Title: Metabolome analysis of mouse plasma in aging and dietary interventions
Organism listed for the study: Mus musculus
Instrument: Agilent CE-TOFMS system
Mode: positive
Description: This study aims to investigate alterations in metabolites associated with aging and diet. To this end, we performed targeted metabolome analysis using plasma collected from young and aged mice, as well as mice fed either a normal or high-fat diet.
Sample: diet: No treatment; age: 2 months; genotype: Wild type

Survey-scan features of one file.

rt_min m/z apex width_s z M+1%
12.10 135.001 4.5e3 5 - -
12.10 162.990 3.6e3 5 - -
12.11 162.995 3.3e3 29 - -
12.12 311.254 4.7e3 99 - -
12.14 66.530 5.0e3 8 - -
12.14 385.291 2.7e3 28 - -
12.18 66.512 4.9e3 7 - -
12.18 83.149 3.0e3 7 - -
12.19 66.653 4.2e3 9 - -
12.21 67.002 3.1e3 7 - -
12.21 182.038 2.6e3 3 - -
12.22 68.072 2.7e3 7 - -
12.24 66.455 5.5e3 5 - -
12.24 191.141 3.4e3 4 - -
12.25 425.220 6.5e3 13 - -
12.25 117.011 3.1e3 13 - -
12.26 66.691 3.9e3 8 - -
12.26 297.245 2.5e3 26 - -
12.27 162.991 3.7e3 7 - -
12.28 311.260 3.8e3 12 - -
12.28 183.216 2.7e3 3 - -
12.31 67.200 3.0e3 4 - -
12.32 83.149 2.8e3 5 - -
12.32 67.437 2.5e3 5 - -
12.34 66.024 8.5e3 8 - -
12.36 106.087 1.5e4 5 - -
12.36 66.733 4.0e3 5 - -
12.36 66.822 3.5e3 8 - -
12.36 51.106 2.7e3 104 - -
12.37 66.903 3.3e3 6 - -
12.38 107.073 4.1e3 32 1 16
12.39 65.687 1.5e4 5 - -
12.39 67.285 2.7e3 5 - -
12.40 97.211 2.5e3 8 - -
12.42 116.986 4.8e3 25 - -
12.42 165.058 2.8e3 57 - -
12.44 297.239 2.7e3 11 - -
12.46 66.502 5.3e3 8 - -
12.49 425.213 6.4e3 20 - -
12.49 83.149 2.8e3 5 - -
